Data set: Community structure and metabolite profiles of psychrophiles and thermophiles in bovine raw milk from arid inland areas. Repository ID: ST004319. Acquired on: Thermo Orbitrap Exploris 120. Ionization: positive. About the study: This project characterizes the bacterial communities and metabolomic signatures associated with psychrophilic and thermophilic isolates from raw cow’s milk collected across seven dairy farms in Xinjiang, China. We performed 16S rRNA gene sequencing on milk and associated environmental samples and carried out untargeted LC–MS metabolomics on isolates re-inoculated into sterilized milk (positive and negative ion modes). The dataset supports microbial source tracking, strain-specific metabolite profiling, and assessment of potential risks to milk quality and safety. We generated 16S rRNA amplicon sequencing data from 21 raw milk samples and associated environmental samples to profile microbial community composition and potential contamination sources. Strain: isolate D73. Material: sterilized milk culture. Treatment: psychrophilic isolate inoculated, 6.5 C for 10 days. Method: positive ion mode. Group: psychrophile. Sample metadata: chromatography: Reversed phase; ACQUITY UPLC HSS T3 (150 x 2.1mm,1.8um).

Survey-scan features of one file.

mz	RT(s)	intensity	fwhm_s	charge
540.3643	250	7.3e4	14	3
290.9928	250	5.0e4	7	-
483.6479	250	6.8e4	11	-
281.1965	250	5.8e4	4	-
451.2501	250	4.8e4	4	2
445.2891	251	7.8e4	2	2
668.9548	251	5.7e4	19	-
446.3062	251	4.9e4	9	-
391.7465	251	4.9e4	2	-
405.2744	251	4.7e4	10	-
321.2229	251	4.6e5	4	2
346.8881	251	2.5e5	2	3
290.5914	251	1.1e5	17	-
641.4384	251	1.1e5	5	1
519.8283	251	8.1e4	3	2
183.1940	251	4.4e4	5	-
483.9822	251	5.4e4	20	-
467.3023	252	8.8e4	2	2
124.0872	252	4.6e5	10	-
140.0683	252	5.1e4	18	-
299.2098	252	1.8e5	3	2
241.2042	252	1.4e5	2	2
324.6215	252	8.9e4	12	-
281.7862	252	5.8e4	14	-
218.0969	252	5.7e4	2	-
489.3153	253	8.0e4	2	2
324.8222	253	6.4e4	10	-
540.0300	253	5.9e4	21	-
578.4063	253	4.6e4	2	-
251.1859	254	1.7e5	5	1
474.2707	254	9.2e4	2	1
324.4209	254	9.2e4	45	-
300.2784	254	4.4e5	3	2
273.1679	254	2.9e5	5	1
125.0963	254	7.0e4	4	-
163.0393	254	6.9e4	3	-
200.5214	254	2.6e5	2	3
469.3280	254	1.2e5	2	1
511.3283	254	7.5e4	2	2
393.2438	254	4.6e4	4	2
244.2156	254	1.0e5	3	-
262.2383	254	5.6e4	2	-
290.7922	255	8.3e4	24	-
533.3419	255	7.6e4	2	2
724.9672	256	7.7e4	17	-
555.3545	256	7.4e4	2	2
280.1916	256	4.8e4	2	-
485.3601	256	4.6e4	3	-
464.2077	256	4.6e4	2	-
229.0977	256	4.8e4	3	-
313.1778	257	6.3e4	4	-
226.2171	257	5.6e4	2	-
577.3681	257	4.7e4	2	2
131.0818	258	4.8e4	3	-
474.2708	258	1.0e5	2	1
262.1807	258	1.0e5	3	-
599.3814	258	5.0e4	2	2
174.1856	259	1.9e5	2	1
313.2257	259	4.8e4	2	2
109.1014	259	3.9e5	3	1
127.1120	259	4.3e4	4	-
621.3945	260	5.3e4	2	2
358.2596	260	1.8e5	2	1
124.0871	260	3.8e5	2	-
234.1341	260	8.7e4	3	-
255.0635	261	6.6e4	3	-
157.5494	261	4.3e4	3	-
262.2382	261	4.2e5	2	1
173.0814	261	2.5e5	3	1
334.0353	261	1.0e5	2	-
317.0324	261	1.0e5	2	-
256.0600	261	5.4e4	3	-
124.0871	262	3.8e5	1	-
140.0821	262	6.8e4	1	-
113.0711	262	5.7e4	1	-
182.0451	262	3.0e5	3	1
234.2069	262	1.2e5	2	-
168.0295	262	6.5e4	2	-
200.1438	262	4.7e4	6	-
528.2062	262	4.3e4	2	-
378.2389	263	2.9e5	3	2
216.1963	263	7.5e4	2	-
302.0207	263	7.4e4	3	-
278.2332	263	6.8e4	2	-
755.4697	263	6.5e4	3	1
127.0392	263	1.4e5	63	-
306.2645	263	8.3e4	2	-
284.0588	263	4.6e4	4	-
212.1438	263	5.0e4	10	-
302.2121	264	1.5e5	2	1
251.1859	264	9.9e4	4	-
508.3269	264	4.8e4	2	3
358.2597	265	3.7e5	2	1
574.2870	265	3.1e5	2	1
902.0470	265	4.9e4	3	-
104.1072	266	5.2e4	1	-
179.1071	266	5.2e4	6	-
153.1277	266	4.6e4	3	-
179.1182	267	5.6e4	2	-
200.2013	267	5.5e4	3	-
